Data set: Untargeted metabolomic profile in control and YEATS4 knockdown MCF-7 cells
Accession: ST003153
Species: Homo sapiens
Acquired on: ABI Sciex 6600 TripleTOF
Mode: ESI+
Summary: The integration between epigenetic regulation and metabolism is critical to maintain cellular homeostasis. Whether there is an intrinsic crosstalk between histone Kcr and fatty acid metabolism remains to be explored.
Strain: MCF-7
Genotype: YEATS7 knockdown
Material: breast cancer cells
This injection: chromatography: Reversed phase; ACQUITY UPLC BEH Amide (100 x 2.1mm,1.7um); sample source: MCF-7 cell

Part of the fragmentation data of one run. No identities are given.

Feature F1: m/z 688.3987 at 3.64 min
mass_to_charge: [143.975, 147.849, 170.106, 304.090, 331.206, 358.188, 402.248, 403.458, 429.229, 431.085, 457.242, 484.672, 568.045, 643.528]
I: [0.25, 0.25, 0.25, 0.25, 0.25, 1.00, 0.50, 0.25, 0.50, 0.25, 0.25, 0.25, 0.50, 0.50]

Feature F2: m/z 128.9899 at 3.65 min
mass_to_charge: [43.053, 44.052, 46.901, 56.057, 56.966, 59.063, 70.069, 81.050, 82.053, 83.064, 84.083, 85.083, 111.060, 111.891]
I: [0.17, 0.40, 0.17, 0.20, 0.80, 0.40, 0.20, 0.20, 0.60, 0.20, 1.00, 0.20, 0.20, 0.20]

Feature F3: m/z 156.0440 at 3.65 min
mass_to_charge: [46.967, 56.966, 65.041, 82.052, 83.063, 91.056, 93.046, 95.066, 102.053, 104.051, 110.076, 117.062, 118.071, 119.076]
I: [0.03, 0.05, 0.05, 0.10, 0.23, 0.35, 0.10, 0.05, 0.10, 0.08, 0.16, 0.21, 1.00, 0.79]

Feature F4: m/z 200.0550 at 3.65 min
mass_to_charge: [77.040, 91.057, 98.978, 113.018, 117.060, 118.069, 119.078, 137.019, 141.014, 154.048]
I: [0.01, 0.10, 0.04, 0.01, 0.02, 0.59, 0.70, 0.02, 0.02, 1.00]

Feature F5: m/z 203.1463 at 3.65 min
mass_to_charge: [44.050, 69.070, 86.100, 91.056, 92.062, 98.976, 117.063, 118.069, 119.075, 120.078, 141.018, 154.046, 156.046, 157.046]
I: [0.09, 0.10, 0.33, 0.13, 0.09, 0.08, 0.03, 0.57, 0.98, 0.73, 0.03, 1.00, 0.12, 0.87]

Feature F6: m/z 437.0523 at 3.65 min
mass_to_charge: [74.931, 86.097, 119.070, 120.087, 156.048, 157.052, 172.008, 191.995, 210.007, 238.002, 317.008, 396.006, 419.032, 437.050]
I: [0.17, 0.11, 0.17, 0.11, 0.11, 0.11, 0.11, 0.17, 0.11, 1.00, 0.29, 0.23, 0.17, 0.38]

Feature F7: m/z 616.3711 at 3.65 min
mass_to_charge: [95.088, 335.092, 338.258, 339.301, 427.312, 496.989, 563.352, 581.349]
I: [0.01, 0.02, 0.01, 1.00, 0.01, 0.01, 0.01, 0.01]

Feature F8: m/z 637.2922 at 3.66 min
mass_to_charge: [174.121, 280.986, 299.012, 339.306, 359.263, 360.284, 457.236, 475.251, 481.059, 493.237, 547.010, 563.252, 619.286, 637.290]
I: [0.02, 0.05, 0.03, 0.08, 0.03, 0.03, 0.13, 0.03, 0.03, 0.06, 0.03, 0.03, 0.03, 1.00]

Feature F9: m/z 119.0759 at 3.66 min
mass_to_charge: [41.039, 41.979, 43.055, 49.898, 59.053, 65.018, 66.046, 77.041, 81.926, 89.022, 90.041, 91.058, 92.062, 104.052]
I: [0.20, 0.17, 0.17, 0.17, 0.40, 0.20, 0.20, 0.20, 0.20, 0.20, 0.20, 1.00, 0.40, 0.40]

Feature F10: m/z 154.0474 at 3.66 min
mass_to_charge: [65.041, 75.026, 91.056, 92.063, 102.049, 104.052, 117.059, 118.069, 119.076, 125.019, 129.047, 137.020, 154.046]
I: [0.05, 0.02, 0.58, 0.03, 0.04, 0.08, 0.10, 1.00, 0.81, 0.01, 0.02, 0.03, 0.04]

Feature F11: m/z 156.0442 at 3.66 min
mass_to_charge: [65.042, 68.050, 81.045, 82.054, 83.063, 91.056, 93.046, 102.051, 104.049, 110.075, 117.060, 118.068, 119.076, 139.017]
I: [0.05, 0.03, 0.03, 0.05, 0.08, 0.48, 0.03, 0.04, 0.05, 0.16, 0.12, 0.94, 1.00, 0.04]

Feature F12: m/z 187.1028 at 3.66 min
mass_to_charge: [43.019, 46.065, 56.969, 57.072, 58.998, 83.054, 83.886, 85.029, 88.026, 91.056, 102.046, 110.073, 118.066, 119.076]
I: [0.25, 0.25, 1.00, 0.25, 0.25, 0.25, 0.25, 0.25, 0.25, 0.50, 0.50, 0.50, 1.00, 0.75]

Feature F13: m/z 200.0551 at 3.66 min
mass_to_charge: [77.040, 91.057, 98.979, 113.019, 117.062, 118.069, 119.078, 137.018, 141.015, 154.048]
I: [0.01, 0.09, 0.01, 0.01, 0.01, 0.56, 0.63, 0.02, 0.02, 1.00]

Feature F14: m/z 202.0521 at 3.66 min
mass_to_charge: [77.040, 91.056, 117.060, 118.069, 119.078, 139.017, 143.011, 154.046, 156.044]
I: [0.02, 0.10, 0.02, 0.51, 0.61, 0.02, 0.01, 0.09, 1.00]

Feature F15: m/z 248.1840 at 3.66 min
mass_to_charge: [57.035, 60.086, 85.030, 86.035, 87.035, 91.053, 104.051, 117.057, 118.068, 119.078, 137.066, 139.012, 143.013, 156.044]
I: [0.02, 0.02, 0.20, 0.21, 0.09, 0.06, 0.02, 0.02, 0.46, 0.42, 0.02, 0.03, 0.02, 1.00]

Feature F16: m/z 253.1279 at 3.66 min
mass_to_charge: [56.967, 77.041, 91.053, 93.072, 100.994, 101.997, 103.055, 120.083, 123.006, 128.990, 129.999, 139.099, 153.046]
I: [0.03, 0.02, 0.02, 0.03, 0.05, 0.02, 0.06, 1.00, 0.02, 0.05, 0.03, 0.02, 0.02]

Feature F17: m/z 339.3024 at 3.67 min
mass_to_charge: [57.037, 69.072, 71.088, 74.931, 81.072, 81.997, 83.090, 95.092, 97.103, 109.102, 121.109, 191.994, 238.004, 256.975]
I: [0.16, 0.47, 0.22, 0.27, 0.27, 0.16, 0.27, 0.16, 0.22, 0.31, 0.22, 0.31, 1.00, 0.27]

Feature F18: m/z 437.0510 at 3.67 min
mass_to_charge: [72.959, 74.933, 81.999, 171.003, 172.007, 191.994, 210.009, 238.004, 244.966, 256.018, 316.995, 395.998, 419.039, 437.053]
I: [0.07, 0.07, 0.07, 0.11, 0.07, 0.11, 0.07, 1.00, 0.07, 0.11, 0.07, 0.11, 0.11, 0.37]

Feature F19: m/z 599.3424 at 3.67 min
mass_to_charge: [57.052, 83.086, 152.112, 155.017, 184.081, 218.962, 238.002, 247.248, 261.055, 265.261, 297.112, 299.056, 339.301, 340.301]
I: [0.03, 0.06, 0.03, 0.06, 0.06, 0.03, 0.13, 0.03, 0.03, 0.06, 0.03, 0.03, 1.00, 0.06]

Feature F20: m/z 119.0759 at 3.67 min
mass_to_charge: [40.915, 41.979, 42.906, 43.975, 45.041, 46.900, 59.052, 65.041, 77.042, 91.057, 92.055, 104.051, 117.059, 119.076]
I: [0.20, 0.17, 0.17, 0.17, 0.17, 0.17, 0.60, 0.40, 0.40, 1.00, 0.20, 0.20, 0.40, 0.60]

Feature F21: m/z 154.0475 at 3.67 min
mass_to_charge: [42.036, 65.041, 77.040, 91.057, 92.063, 101.042, 102.049, 104.051, 117.060, 118.069, 119.076, 129.047, 137.016, 154.046]
I: [0.02, 0.03, 0.01, 0.56, 0.03, 0.02, 0.07, 0.07, 0.10, 0.92, 1.00, 0.03, 0.04, 0.03]

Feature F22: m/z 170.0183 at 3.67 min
mass_to_charge: [44.039, 54.998, 56.966, 59.061, 70.063, 83.062, 91.058, 100.991, 111.093, 117.064, 118.069, 119.076, 124.091, 125.021]
I: [0.02, 0.02, 1.00, 0.04, 0.04, 0.04, 0.15, 0.12, 0.04, 0.04, 0.45, 0.20, 0.04, 0.04]

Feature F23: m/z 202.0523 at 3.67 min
mass_to_charge: [91.057, 115.014, 117.059, 118.069, 119.076, 139.017, 143.011, 156.044]
I: [0.10, 0.01, 0.02, 0.55, 0.59, 0.02, 0.02, 1.00]

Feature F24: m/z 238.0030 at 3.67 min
mass_to_charge: [57.072, 74.930, 81.998, 91.058, 104.052, 108.045, 117.064, 118.069, 119.078, 126.054, 135.071, 138.027, 139.019, 156.044]
I: [0.02, 0.12, 0.04, 0.12, 0.02, 0.02, 0.02, 0.50, 0.63, 0.03, 0.03, 0.03, 0.05, 1.00]

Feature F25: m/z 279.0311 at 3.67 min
mass_to_charge: [41.041, 57.070, 74.931, 81.996, 98.978, 117.978, 121.029, 147.957, 149.026, 156.016, 173.057, 174.025, 191.994, 201.052]
I: [0.02, 0.14, 0.17, 0.04, 0.03, 0.01, 0.02, 0.01, 1.00, 0.03, 0.01, 0.01, 0.03, 0.15]

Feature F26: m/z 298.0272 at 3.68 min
mass_to_charge: [56.964, 57.071, 74.931, 81.996, 98.975, 117.979, 136.065, 149.029, 172.012, 190.026, 192.000, 210.009, 238.011, 256.975]
I: [0.11, 0.08, 1.00, 0.49, 0.49, 0.11, 0.24, 0.33, 0.11, 0.11, 0.52, 0.11, 0.29, 0.19]

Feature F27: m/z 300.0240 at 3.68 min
mass_to_charge: [56.963, 74.933, 76.929, 81.998, 89.061, 98.978, 136.061, 174.034, 192.002, 193.995, 197.143, 202.015, 239.994, 256.975]
I: [0.33, 0.44, 1.00, 0.22, 0.33, 0.55, 0.22, 0.22, 0.33, 0.44, 0.22, 0.22, 0.33, 0.22]

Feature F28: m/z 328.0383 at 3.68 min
mass_to_charge: [59.061, 60.056, 70.069, 72.083, 74.933, 98.986, 116.076, 172.007, 172.953, 192.002, 198.967, 214.958, 215.150, 238.002]
I: [0.44, 0.44, 0.33, 0.33, 0.55, 0.22, 0.33, 0.33, 0.22, 0.22, 0.55, 0.89, 0.33, 1.00]

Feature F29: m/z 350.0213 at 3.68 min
mass_to_charge: [90.879, 109.090, 130.988, 147.086, 148.090, 151.967, 154.041, 156.085, 169.936, 174.027, 205.093, 214.969, 236.133, 278.000]
I: [0.25, 0.25, 0.25, 0.25, 0.50, 0.75, 0.25, 0.25, 0.25, 0.25, 0.50, 0.25, 0.50, 1.00]

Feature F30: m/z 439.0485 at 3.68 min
mass_to_charge: [56.967, 74.931, 76.931, 97.993, 145.001, 148.092, 194.020, 211.153, 212.006, 238.000, 240.001, 394.015, 398.001, 439.050]
I: [0.05, 0.05, 0.05, 0.05, 0.11, 0.11, 0.11, 0.11, 0.11, 0.80, 1.00, 0.11, 0.11, 0.43]

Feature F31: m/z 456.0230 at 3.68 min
mass_to_charge: [74.933, 127.122, 154.039, 161.197, 167.934, 238.006, 239.962, 331.001, 338.000, 365.981, 395.998, 439.044, 441.693, 456.023]
I: [0.13, 0.13, 0.13, 0.13, 0.13, 0.25, 0.38, 0.25, 0.25, 0.68, 0.25, 0.25, 0.25, 1.00]

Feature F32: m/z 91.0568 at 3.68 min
mass_to_charge: [40.999, 42.011, 42.935, 48.918, 49.063, 54.991, 61.963, 63.031, 63.980, 65.019, 69.947, 71.922, 87.039, 91.054]
I: [0.86, 0.86, 0.86, 0.86, 0.86, 0.86, 0.86, 0.86, 0.86, 1.00, 0.86, 0.86, 1.00, 1.00]

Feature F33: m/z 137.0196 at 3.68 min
mass_to_charge: [55.028, 65.019, 67.030, 75.024, 77.040, 82.040, 90.025, 93.028, 94.042, 95.048, 102.055, 110.035, 119.039, 120.040]
I: [0.38, 0.13, 0.26, 0.26, 0.13, 0.38, 0.26, 0.26, 0.38, 0.26, 0.26, 1.00, 0.81, 0.51]

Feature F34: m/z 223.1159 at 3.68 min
mass_to_charge: [46.051, 79.055, 83.000, 93.074, 98.978, 99.980, 103.060, 107.052, 120.084, 131.052, 141.043, 148.082, 149.024, 177.109]
I: [0.03, 0.15, 0.09, 0.09, 0.26, 0.12, 0.12, 0.09, 1.00, 0.06, 0.06, 0.06, 0.12, 0.06]

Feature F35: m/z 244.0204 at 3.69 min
mass_to_charge: [70.068, 71.953, 82.999, 96.045, 98.980, 101.010, 101.953, 112.053, 118.068, 120.086, 123.061, 124.067, 136.896, 153.081]
I: [0.25, 0.25, 0.25, 0.25, 0.25, 1.00, 0.50, 0.75, 0.25, 0.50, 0.25, 0.25, 0.25, 0.50]

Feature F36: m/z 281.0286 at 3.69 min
mass_to_charge: [51.950, 56.968, 76.928, 79.056, 82.001, 134.061, 136.067, 150.028, 151.034, 190.024, 193.989, 212.010, 217.096, 263.194]
I: [0.20, 0.20, 1.00, 0.20, 0.20, 0.60, 0.40, 0.60, 0.60, 0.40, 0.60, 0.40, 0.40, 0.40]

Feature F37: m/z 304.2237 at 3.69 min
mass_to_charge: [55.061, 60.084, 66.020, 83.087, 85.030, 97.107, 103.042, 107.089, 125.098, 143.115, 144.105, 145.053, 222.025, 304.221]
I: [0.02, 0.14, 0.02, 0.03, 1.00, 0.04, 0.05, 0.02, 0.11, 0.02, 0.07, 0.09, 0.03, 0.12]

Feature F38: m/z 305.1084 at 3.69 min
mass_to_charge: [43.018, 44.001, 52.929, 55.058, 59.059, 60.087, 61.078, 83.085, 84.080, 85.029, 86.036, 93.022, 126.104, 145.052]
I: [0.03, 0.03, 0.03, 0.03, 0.03, 0.03, 0.07, 0.07, 0.03, 1.00, 0.10, 0.03, 0.10, 0.13]

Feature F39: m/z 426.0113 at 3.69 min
mass_to_charge: [110.856, 115.095, 143.075, 149.814, 209.948, 216.170, 239.964, 245.933, 271.063, 272.001, 300.984, 305.973, 314.989, 353.987]
I: [0.33, 0.33, 0.33, 0.33, 0.33, 0.33, 0.67, 0.33, 0.33, 0.33, 0.33, 0.33, 0.33, 1.00]

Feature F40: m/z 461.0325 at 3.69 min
mass_to_charge: [72.082, 85.103, 156.048, 158.930, 214.221, 224.183, 228.070, 233.155, 234.916, 239.798, 242.069, 350.306, 426.003, 461.027]
I: [0.12, 0.12, 0.12, 0.12, 0.25, 0.12, 0.12, 0.12, 0.12, 0.12, 0.12, 0.25, 0.25, 1.00]

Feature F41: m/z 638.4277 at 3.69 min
mass_to_charge: [87.001, 97.130, 181.049, 184.074, 189.134, 200.011, 244.169, 291.689, 312.356, 332.914, 354.696, 367.765, 378.316, 389.911]
I: [0.33, 0.33, 0.33, 1.00, 0.33, 0.33, 0.33, 0.33, 0.33, 0.33, 0.33, 0.33, 0.33, 0.33]

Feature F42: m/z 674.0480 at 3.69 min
mass_to_charge: [147.117, 149.806, 184.077, 259.083, 301.935, 306.246, 335.303, 402.361, 413.153, 425.815, 431.194, 519.563, 584.002, 674.051]
I: [0.12, 0.12, 0.24, 0.12, 0.12, 0.12, 0.12, 0.12, 0.12, 0.12, 0.12, 0.24, 0.48, 1.00]

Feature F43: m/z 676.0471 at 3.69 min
mass_to_charge: [98.092, 186.089, 371.366, 420.268, 463.284, 465.095, 474.982, 537.836, 556.028, 568.819, 584.006, 586.011, 638.065, 676.048]
I: [0.16, 0.16, 0.16, 0.16, 0.16, 0.16, 0.16, 0.16, 0.16, 0.16, 0.32, 0.32, 0.16, 1.00]

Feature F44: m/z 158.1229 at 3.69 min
mass_to_charge: [42.034, 44.052, 56.048, 58.068, 65.039, 67.055, 72.086, 84.084, 86.098, 95.052, 98.102, 98.980, 102.059, 158.121]
I: [0.08, 0.08, 0.08, 0.32, 0.16, 0.16, 0.16, 0.16, 0.32, 0.16, 0.16, 0.24, 0.32, 1.00]

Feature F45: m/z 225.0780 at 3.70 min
mass_to_charge: [55.057, 70.069, 82.067, 83.000, 86.008, 94.065, 96.083, 101.008, 101.955, 111.007, 124.028, 153.053, 179.071, 225.078]
I: [0.02, 0.02, 0.04, 0.06, 0.04, 0.02, 0.03, 0.05, 0.03, 0.07, 0.03, 0.35, 0.02, 1.00]

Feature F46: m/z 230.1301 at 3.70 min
mass_to_charge: [43.057, 46.067, 54.984, 56.965, 60.932, 98.978, 100.991, 109.077, 126.039, 128.991, 153.052, 156.050, 212.120, 225.085]
I: [0.04, 0.07, 0.07, 0.45, 0.04, 1.00, 0.46, 0.07, 0.07, 0.18, 0.07, 0.07, 0.07, 0.11]

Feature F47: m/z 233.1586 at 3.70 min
mass_to_charge: [41.040, 44.052, 56.036, 56.965, 74.059, 83.922, 86.099, 98.982, 102.056, 119.958, 120.077, 123.044, 127.023, 128.053]
I: [0.07, 0.07, 0.07, 0.14, 0.07, 0.07, 1.00, 0.14, 0.07, 0.07, 0.07, 0.07, 0.07, 0.07]

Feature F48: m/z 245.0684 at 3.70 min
mass_to_charge: [44.050, 58.984, 80.054, 85.030, 96.048, 97.010, 102.971, 112.924, 114.039, 124.019, 125.079, 142.036, 154.939, 170.033]
I: [0.05, 0.05, 0.23, 0.09, 0.09, 0.09, 0.23, 0.09, 0.38, 0.09, 0.09, 1.00, 0.23, 0.09]

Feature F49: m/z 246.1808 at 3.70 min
mass_to_charge: [57.071, 60.083, 85.032, 144.105]
I: [0.02, 0.03, 1.00, 0.01]

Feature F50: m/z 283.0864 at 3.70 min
mass_to_charge: [57.071, 60.082, 85.032, 100.025, 136.067, 148.068, 150.057, 246.178]
I: [0.02, 0.03, 1.00, 0.01, 0.28, 0.01, 0.02, 0.01]

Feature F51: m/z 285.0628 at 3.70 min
mass_to_charge: [42.064, 44.044, 81.045, 98.979, 102.029, 134.066, 136.067, 137.062, 138.061, 140.077, 146.025, 150.059, 152.078, 178.077]
I: [0.20, 0.10, 0.10, 0.20, 0.10, 0.10, 1.00, 0.49, 0.10, 0.10, 0.10, 0.20, 0.20, 0.20]

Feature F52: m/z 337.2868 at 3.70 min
mass_to_charge: [41.951, 57.032, 59.062, 81.073, 81.996, 110.906, 121.106, 135.005, 136.082, 137.067, 154.095, 174.994, 182.087, 238.009]
I: [0.33, 0.33, 0.33, 0.33, 0.33, 0.33, 0.33, 0.33, 0.33, 0.67, 0.33, 0.67, 1.00, 0.67]

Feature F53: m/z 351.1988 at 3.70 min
mass_to_charge: [49.003, 81.049, 85.012, 117.076, 122.075, 126.046, 152.071, 156.053, 157.059, 170.064, 188.937, 212.114, 230.127, 351.195]
I: [0.01, 0.01, 0.01, 0.01, 0.39, 0.03, 0.03, 0.12, 0.03, 0.03, 0.03, 1.00, 0.52, 0.03]

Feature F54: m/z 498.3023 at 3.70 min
mass_to_charge: [70.020, 88.041, 95.077, 106.056, 122.076, 151.050, 155.016, 212.120, 230.131, 313.281, 326.280, 393.262, 438.053, 457.020]
I: [0.07, 0.13, 0.07, 0.07, 0.07, 0.13, 0.13, 0.52, 0.33, 1.00, 0.13, 0.13, 0.13, 0.20]

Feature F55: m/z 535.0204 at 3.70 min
mass_to_charge: [53.959, 70.941, 73.919, 107.001, 152.189, 191.047, 208.829, 313.293, 384.954, 402.970, 414.966, 430.193, 444.986, 474.988]
I: [0.09, 0.09, 0.09, 0.09, 0.09, 0.09, 0.09, 0.37, 0.47, 0.19, 0.19, 0.19, 0.28, 1.00]

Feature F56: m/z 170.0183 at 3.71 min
mass_to_charge: [56.965, 64.973, 66.991, 68.083, 70.073, 82.057, 83.065, 92.049, 93.062, 96.033, 96.922, 97.080, 100.994, 111.050]
I: [1.00, 0.02, 0.04, 0.02, 0.02, 0.02, 0.02, 0.02, 0.02, 0.02, 0.02, 0.02, 0.09, 0.02]

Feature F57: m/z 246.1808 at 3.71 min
mass_to_charge: [57.071, 60.082, 85.032, 144.107]
I: [0.01, 0.03, 1.00, 0.01]

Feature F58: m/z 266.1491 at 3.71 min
mass_to_charge: [60.082, 85.032, 105.035, 134.039, 136.067, 144.105]
I: [0.02, 1.00, 0.03, 0.01, 0.02, 0.02]

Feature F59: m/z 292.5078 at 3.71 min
mass_to_charge: [67.906, 85.030, 101.063, 102.970, 105.036, 109.062, 117.890, 134.039, 135.003, 136.062, 159.034, 160.037, 160.956, 207.080]
I: [0.16, 1.00, 0.16, 0.16, 0.31, 0.16, 0.16, 0.31, 0.47, 0.31, 0.47, 0.63, 0.31, 0.31]

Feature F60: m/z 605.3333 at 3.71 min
mass_to_charge: [51.035, 57.894, 98.984, 114.953, 133.108, 138.152, 147.081, 155.014, 156.148, 198.963, 226.967, 289.263, 290.799, 342.209]
I: [0.50, 1.00, 1.00, 0.50, 1.00, 0.50, 1.00, 1.00, 0.50, 1.00, 1.00, 1.00, 1.00, 1.00]
